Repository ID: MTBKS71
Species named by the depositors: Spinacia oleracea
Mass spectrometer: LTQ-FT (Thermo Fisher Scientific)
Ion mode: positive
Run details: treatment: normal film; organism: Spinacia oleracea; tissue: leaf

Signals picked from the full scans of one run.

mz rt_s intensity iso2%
789.807 2646 1.5e4 -
394.908 2646 1.1e4 -
502.612 2646 1.1e4 -
311.995 2646 9.1e3 -
308.001 2648 1.8e4 -
502.631 2650 1.2e4 -
425.304 2650 1.1e4 -
394.925 2650 1.1e4 -
884.540 2651 1.2e4 -
234.530 2651 1.2e4 -
614.344 2651 1.1e4 -
691.136 2651 1.1e4 -
260.863 2651 8.7e3 -
551.855 2653 9.5e3 -
309.998 2655 2.1e4 -
746.563 2655 9.9e3 -
236.184 2656 2.2e4 -
728.561 2656 2.0e4 -
352.291 2656 1.1e4 -
381.036 2656 8.8e3 -
789.823 2658 1.4e4 -
921.456 2658 1.1e4 -
691.096 2660 1.8e4 -
614.310 2660 1.7e4 -
614.329 2663 2.2e4 -
552.894 2663 1.9e4 -
789.839 2663 1.8e4 -
502.634 2663 1.4e4 -
460.752 2663 1.3e4 -
394.930 2663 1.3e4 -
425.306 2663 1.3e4 -
921.477 2663 1.1e4 -
691.109 2665 2.1e4 -
1105.757 2665 1.3e4 -
1382.184 2665 1.1e4 -
368.598 2665 9.4e3 -
614.318 2666 1.6e4 -
394.924 2666 1.1e4 -
460.743 2666 1.1e4 -
425.303 2666 1.0e4 -
541.616 2666 9.8e3 -
552.901 2671 1.3e4 -
394.920 2673 9.5e3 -
468.309 2675 1.5e4 -
552.887 2675 1.4e4 -
789.830 2675 1.3e4 -
1382.164 2675 1.1e4 -
921.463 2675 1.1e4 -
425.300 2675 9.7e3 -
684.203 2675 8.6e3 -
469.355 2676 1.5e4 -
760.588 2678 3.2e4 -
350.117 2678 2.9e4 -
541.282 2678 2.7e4 -
552.915 2678 9.0e3 -
236.184 2679 2.2e4 -
308.001 2679 2.1e4 -
394.935 2679 8.9e3 -
309.998 2681 2.1e4 -
382.030 2681 9.0e3 -
691.090 2684 1.8e4 -
552.877 2684 1.6e4 -
394.914 2684 1.2e4 -
502.616 2684 1.1e4 -
1105.741 2686 1.1e4 -
502.626 2686 1.0e4 -
785.580 2688 1.3e4 -
811.533 2690 1.0e4 -
260.863 2691 1.2e4 -
783.547 2693 1.6e4 -
761.591 2693 1.6e4 -
683.423 2693 1.0e4 -
552.857 2695 1.6e4 -
502.599 2695 1.1e4 -
460.715 2695 1.1e4 -
425.278 2695 1.1e4 -
789.794 2696 1.5e4 -
921.419 2696 1.1e4 -
381.036 2696 1.0e4 -
691.078 2700 1.9e4 -
614.290 2700 1.9e4 -
552.863 2700 1.5e4 -
502.603 2700 1.2e4 -
460.721 2700 1.1e4 -
425.281 2700 1.1e4 -
394.904 2700 1.1e4 -
614.273 2702 9.8e3 -
691.053 2702 9.4e3 -
718.540 2703 1.2e4 -
502.594 2703 8.6e3 -
541.282 2705 2.4e4 -
552.871 2705 1.3e4 -
884.540 2705 1.1e4 -
546.320 2707 1.4e4 -
236.184 2710 2.4e4 -
309.998 2710 1.8e4 -
1105.716 2712 1.2e4 -
502.616 2712 1.0e4 -
552.876 2714 1.6e4 -
502.620 2714 1.2e4 -
425.297 2714 1.2e4 -
614.300 2717 1.7e4 -
921.437 2717 1.1e4 -
460.727 2717 8.6e3 -
795.575 2719 2.0e4 -
614.308 2722 1.9e4 -
691.098 2722 1.9e4 -
552.883 2722 1.3e4 -
394.919 2722 1.3e4 -
460.742 2722 9.3e3 -
502.627 2722 8.9e3 -
391.284 2724 2.2e4 -
714.472 2724 1.3e4 -
691.116 2726 1.8e4 -
614.327 2726 1.7e4 -
789.839 2726 1.5e4 -
552.897 2726 1.4e4 -
394.929 2726 1.1e4 -
425.310 2726 1.0e4 -
502.634 2726 1.0e4 -
812.420 2727 9.8e3 -
674.441 2727 9.4e3 -
874.546 2727 9.3e3 -
691.083 2731 2.0e4 -
502.611 2731 1.3e4 -
394.906 2731 1.1e4 -
425.286 2731 1.0e4 -
789.807 2732 1.6e4 -
502.616 2732 1.2e4 -
460.733 2732 1.1e4 -
391.786 2732 9.0e3 -
552.869 2734 1.6e4 -
921.435 2734 1.2e4 -
394.910 2736 1.2e4 -
368.586 2737 9.1e3 -
782.544 2739 3.1e4 -
260.863 2739 1.4e4 -
614.299 2741 1.9e4 -
506.325 2742 2.4e4 -
236.184 2744 2.5e4 -
552.873 2744 1.7e4 -
394.913 2744 1.4e4 -
1105.715 2744 1.3e4 -
308.001 2747 2.1e4 87
921.453 2749 1.1e4 -
691.108 2751 1.9e4 -
614.321 2751 1.8e4 -
552.890 2751 1.6e4 -
1105.749 2751 1.2e4 -
394.925 2751 1.2e4 -
502.628 2751 1.1e4 -
460.745 2751 1.1e4 -
425.304 2751 1.1e4 -
350.118 2754 2.5e4 -
789.826 2754 1.4e4 -
394.921 2754 1.1e4 -
551.353 2756 1.3e4 -
308.001 2759 2.1e4 -
496.341 2759 1.1e4 -
502.603 2763 9.3e3 -
1391.853 2764 2.2e4 -
394.905 2764 1.2e4 -
425.282 2764 1.0e4 -
460.721 2764 9.2e3 -
614.294 2766 1.3e4 -
469.355 2766 1.0e4 -
394.899 2768 9.7e3 -
921.424 2768 9.6e3 -
552.852 2768 9.3e3 -
601.427 2770 2.0e4 -
614.287 2770 1.5e4 -
552.862 2770 1.2e4 -
1105.691 2770 9.0e3 -
389.112 2770 9.0e3 -
583.416 2771 1.3e4 -
502.612 2771 1.0e4 -
691.114 2773 1.3e4 -
309.998 2775 2.3e4 -
614.314 2775 1.5e4 -
614.325 2775 1.0e4 -
502.622 2775 9.7e3 -
311.995 2775 8.8e3 -
552.883 2776 1.2e4 -
502.613 2780 1.1e4 -
789.812 2781 1.4e4 -
691.077 2787 1.7e4 -
552.865 2787 1.5e4 -
394.910 2787 1.0e4 -
502.606 2787 1.0e4 -
425.287 2787 9.6e3 -
308.001 2788 2.2e4 -
541.282 2788 2.0e4 -
614.294 2788 1.6e4 -
1105.710 2788 1.3e4 -
1382.120 2788 1.2e4 -
460.726 2788 1.1e4 -
425.282 2790 1.1e4 -
1040.486 2790 9.1e3 -
541.617 2790 8.6e3 -
460.735 2792 1.0e4 -
691.092 2793 1.8e4 -
552.874 2793 1.6e4 -
425.294 2793 1.0e4 -
1382.140 2793 9.9e3 -
921.448 2793 9.6e3 -
308.001 2795 2.3e4 -
338.342 2795 1.8e4 -
614.325 2795 1.3e4 -
1105.686 2800 8.9e3 -
921.414 2800 8.6e3 -
614.287 2802 1.6e4 -
1382.095 2802 9.7e3 -
691.068 2807 1.6e4 -
552.856 2812 1.4e4 -
394.899 2812 1.2e4 -
789.784 2812 1.2e4 -
460.713 2812 1.1e4 -
425.274 2812 1.0e4 -
338.342 2814 1.4e4 -
691.057 2814 1.2e4 -
614.305 2821 1.4e4 -
789.815 2821 1.2e4 -
1105.726 2821 9.0e3 -
921.448 2821 8.8e3 -
308.001 2824 2.1e4 -
1390.849 2828 2.6e4 -
789.841 2828 1.3e4 -
308.001 2829 2.3e4 -
635.432 2829 1.3e4 -
691.103 2829 1.2e4 -
260.863 2829 9.1e3 -
614.326 2831 1.7e4 -
425.308 2831 9.4e3 -
236.183 2831 8.6e3 -
897.630 2833 2.8e4 -
309.998 2833 2.4e4 -
236.184 2833 2.3e4 -
469.355 2833 1.2e4 -
617.422 2833 1.1e4 -
812.618 2833 1.0e4 -
381.036 2833 1.0e4 -
614.295 2834 1.8e4 -
691.080 2834 1.8e4 -
552.868 2834 1.4e4 -
789.801 2834 1.3e4 -
1382.117 2834 1.2e4 -
756.530 2834 1.1e4 -
788.619 2834 1.1e4 -
460.727 2834 1.0e4 -
394.909 2834 9.7e3 -
502.612 2834 9.0e3 -
583.416 2836 1.5e4 -
601.427 2836 1.4e4 -
691.050 2836 8.5e3 -
691.066 2838 1.7e4 -
614.275 2838 1.4e4 -
789.784 2838 1.3e4 -
552.850 2838 1.2e4 -
921.409 2838 1.0e4 -
614.266 2838 8.9e3 -
394.892 2838 8.7e3 -
541.282 2839 1.8e4 -
614.285 2839 1.5e4 -
552.858 2839 1.1e4 -
502.600 2839 8.8e3 -
1077.572 2843 8.8e3 -
308.001 2845 2.4e4 -
309.998 2845 2.4e4 -
552.885 2845 1.3e4 -
1071.571 2845 1.2e4 -
460.739 2845 9.8e3 -
311.995 2845 9.4e3 -
425.298 2845 9.3e3 -
502.624 2845 9.0e3 -
394.920 2845 9.0e3 -
236.184 2848 2.0e4 -
812.420 2848 8.7e3 -
789.824 2850 1.3e4 -
1382.151 2850 1.0e4 -
236.184 2857 2.3e4 -
1105.753 2857 1.1e4 -
691.110 2859 2.0e4 -
552.889 2859 1.6e4 -
394.925 2859 1.2e4 -
502.629 2859 1.2e4 -
614.321 2864 1.8e4 -
789.835 2864 1.5e4 -
460.743 2864 1.1e4 -
691.100 2866 1.5e4 -
663.456 2866 1.4e4 -
921.465 2866 1.2e4 -
353.269 2866 8.6e3 -
617.422 2867 1.0e4 -
308.001 2875 2.8e4 -
460.729 2875 1.2e4 -
394.908 2875 1.1e4 -
1038.489 2875 1.1e4 -
378.030 2875 8.8e3 -
520.510 2876 2.2e4 -
1133.747 2878 2.5e4 -
614.310 2880 1.6e4 -
552.880 2880 1.3e4 -
1040.486 2880 1.2e4 -
394.921 2880 1.1e4 -
789.817 2882 1.2e4 -
502.620 2882 1.0e4 -
460.735 2882 9.1e3 -
764.540 2883 9.8e3 -
236.184 2885 2.1e4 -
691.060 2885 1.3e4 -
1105.677 2885 1.1e4 -
541.282 2889 1.8e4 -
308.001 2891 2.6e4 -
614.301 2891 1.7e4 -
552.871 2891 1.4e4 -
502.609 2891 1.1e4 -
309.998 2892 2.5e4 -
883.536 2892 8.7e3 -
614.276 2894 1.0e4 -
425.280 2896 9.8e3 -
691.070 2899 2.0e4 -
614.286 2899 1.8e4 -
789.789 2899 1.6e4 -
552.861 2899 1.4e4 -
1364.833 2899 1.4e4 43
502.602 2899 1.1e4 -
812.619 2899 1.0e4 30
460.718 2899 9.7e3 -
1271.732 2901 1.8e4 -
469.355 2901 9.2e3 -
789.805 2903 1.5e4 -
353.269 2903 1.4e4 -
1105.713 2903 1.2e4 -
1382.124 2903 1.1e4 -
921.435 2903 1.0e4 -
308.001 2905 2.9e4 -
691.100 2905 1.6e4 -
663.456 2905 1.6e4 -
614.313 2905 1.5e4 -
647.544 2905 1.1e4 -
758.561 2906 2.1e4 -
614.296 2906 1.6e4 -
425.285 2906 1.0e4 -
309.998 2908 2.5e4 -
236.184 2910 2.1e4 -
541.282 2917 2.0e4 -
614.311 2919 1.9e4 -
552.881 2919 1.5e4 -
460.733 2919 1.2e4 -
502.620 2919 1.1e4 -
368.589 2919 8.6e3 -
311.995 2921 9.1e3 -
614.303 2922 1.5e4 -
789.817 2924 1.5e4 -
1105.729 2924 1.2e4 -
1382.143 2924 1.2e4 -
921.453 2924 1.0e4 -
394.908 2924 8.7e3 -
691.088 2926 1.7e4 -
394.914 2926 1.3e4 -
425.290 2926 9.4e3 -
502.613 2926 9.0e3 -
497.344 2928 2.6e4 -
1104.617 2929 1.3e4 -
691.101 2931 1.8e4 -
614.320 2931 1.6e4 -
552.890 2931 1.3e4 -
425.300 2931 1.1e4 -
394.923 2931 1.1e4 -
502.625 2931 1.1e4 -
460.741 2931 9.3e3 -
921.468 2931 9.0e3 -
522.357 2933 1.7e4 -
789.829 2933 1.2e4 -
1105.749 2933 8.8e3 -
614.292 2936 1.6e4 -
425.283 2936 9.2e3 -
691.076 2940 1.7e4 -
502.604 2940 1.1e4 -
789.813 2943 1.5e4 -
394.914 2943 1.1e4 -
460.733 2943 1.1e4 -
425.292 2943 1.0e4 -
691.093 2945 1.7e4 -
236.184 2947 2.3e4 -
691.107 2947 1.1e4 -
614.327 2947 1.0e4 -
614.296 2952 1.3e4 -
327.272 2952 8.6e3 -
811.920 2954 2.1e4 -
1105.722 2954 1.0e4 -
1382.134 2958 1.1e4 -
552.875 2960 1.5e4 -
1134.749 2960 1.1e4 -
409.274 2960 9.7e3 -
308.001 2961 2.7e4 -
350.117 2961 2.1e4 -
394.899 2965 1.0e4 -
1066.573 2967 2.3e4 -
691.065 2967 1.4e4 -
